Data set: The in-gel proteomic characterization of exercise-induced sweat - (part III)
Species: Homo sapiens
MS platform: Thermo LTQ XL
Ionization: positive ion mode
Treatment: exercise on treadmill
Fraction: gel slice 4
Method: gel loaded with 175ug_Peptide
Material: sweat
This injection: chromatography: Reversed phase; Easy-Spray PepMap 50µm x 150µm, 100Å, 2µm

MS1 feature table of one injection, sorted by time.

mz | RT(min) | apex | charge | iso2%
1593.349 | 55.67 | 4.6e3 | - | -
1715.396 | 55.69 | 4.7e3 | - | -
1360.072 | 55.71 | 6.9e3 | - | -
1812.428 | 55.71 | 4.8e3 | - | -
383.241 | 55.71 | 3.6e3 | - | -
1811.755 | 55.71 | 3.3e3 | - | -
454.156 | 55.71 | 3.3e3 | - | -
456.141 | 55.81 | 5.0e3 | - | -
610.392 | 55.84 | 4.9e3 | - | -
1526.715 | 55.86 | 4.9e3 | - | -
356.071 | 56.00 | 3.1e3 | - | -
429.089 | 56.02 | 4.9e3 | - | -
415.037 | 56.11 | 4.4e3 | - | -
1617.706 | 56.11 | 3.5e3 | - | -
376.900 | 56.16 | 6.9e3 | - | -
367.993 | 56.16 | 3.3e3 | - | -
360.029 | 56.18 | 3.6e3 | - | -
353.248 | 56.23 | 3.1e3 | - | -
493.172 | 56.25 | 5.5e3 | - | -
477.208 | 56.25 | 3.5e3 | - | -
471.191 | 56.25 | 3.3e3 | - | -
413.267 | 56.32 | 5.0e3 | - | -
380.136 | 56.32 | 3.7e3 | - | -
461.222 | 56.41 | 2.5e3 | - | -
368.149 | 56.46 | 4.8e3 | - | -
387.254 | 56.49 | 5.6e3 | - | -
449.228 | 56.49 | 2.8e3 | - | -
360.029 | 56.62 | 4.5e3 | - | -
533.193 | 56.81 | 5.7e3 | - | -
413.267 | 56.81 | 3.5e3 | - | -
687.184 | 56.96 | 6.9e3 | - | -
509.201 | 57.10 | 5.3e3 | - | -
413.266 | 57.44 | 3.6e3 | - | -
475.158 | 57.58 | 4.3e3 | - | -
477.367 | 57.58 | 3.2e3 | - | -
428.249 | 57.60 | 2.7e3 | - | -
367.993 | 57.60 | 2.3e3 | - | -
383.168 | 57.64 | 3.1e3 | - | -
367.228 | 57.67 | 3.9e3 | - | -
360.029 | 57.67 | 2.8e3 | - | -
419.995 | 57.67 | 2.1e3 | - | -
400.985 | 57.69 | 4.2e3 | - | -
682.878 | 57.69 | 2.6e3 | - | -
373.245 | 57.71 | 7.1e3 | - | -
519.158 | 57.71 | 3.4e3 | - | -
489.217 | 57.75 | 4.1e3 | - | -
445.236 | 57.79 | 3.4e3 | - | -
415.037 | 57.88 | 3.3e3 | - | -
1309.692 | 58.03 | 5.2e3 | 1 | -
1139.588 | 58.03 | 4.4e3 | - | -
379.209 | 58.03 | 3.8e3 | - | -
411.237 | 58.03 | 3.6e3 | - | -
413.269 | 58.03 | 2.9e3 | - | -
362.255 | 58.18 | 7.1e3 | - | -
357.247 | 58.18 | 6.0e3 | - | -
504.119 | 58.30 | 4.3e3 | - | -
621.155 | 58.45 | 4.3e3 | - | -
405.264 | 58.45 | 3.5e3 | - | -
850.619 | 58.72 | 4.2e3 | - | -
435.308 | 58.72 | 2.2e3 | - | -
707.455 | 59.20 | 3.5e3 | - | -
367.246 | 59.20 | 1.4e3 | - | -
405.261 | 59.36 | 4.4e3 | - | -
851.570 | 59.36 | 1.3e3 | - | -
509.271 | 59.36 | 9.0e2 | - | -
357.283 | 59.36 | 7.2e2 | - | -
563.377 | 59.36 | 3.6e2 | - | -
711.429 | 59.53 | 9.9e2 | - | -
675.676 | 59.53 | 6.8e2 | - | -
553.298 | 59.53 | 6.2e2 | - | -
683.398 | 59.53 | 4.4e2 | - | -
648.647 | 59.69 | 2.1e3 | - | -
550.628 | 59.69 | 1.8e3 | - | -
472.488 | 59.69 | 8.5e2 | - | -
667.403 | 59.85 | 1.5e3 | - | -
571.507 | 59.85 | 4.6e2 | - | -
649.450 | 60.01 | 8.9e2 | - | -
639.629 | 60.18 | 5.6e3 | 1 | -
507.514 | 60.18 | 1.2e3 | - | -
383.331 | 60.33 | 4.0e3 | 1 | -
393.287 | 60.33 | 3.6e3 | - | -
371.164 | 60.33 | 2.6e3 | - | -
768.539 | 60.33 | 1.9e3 | - | -
605.424 | 60.33 | 1.7e3 | - | -
467.205 | 60.33 | 1.4e3 | - | -
440.268 | 60.33 | 1.3e3 | - | -
369.352 | 60.33 | 1.2e3 | - | -
517.372 | 60.33 | 1.1e3 | - | -
603.535 | 60.33 | 1.1e3 | - | -
551.504 | 60.33 | 8.8e2 | - | -
577.520 | 60.33 | 7.7e2 | - | -
355.264 | 60.33 | 7.6e2 | - | -
385.347 | 60.33 | 7.6e2 | - | -
429.319 | 60.33 | 5.7e2 | - | -
385.293 | 60.33 | 5.2e2 | - | -
385.143 | 60.33 | 5.2e2 | - | -
371.102 | 60.47 | 5.0e3 | - | -
429.089 | 60.47 | 3.4e3 | - | -
357.148 | 60.47 | 2.7e3 | - | -
607.176 | 60.47 | 2.1e3 | - | -
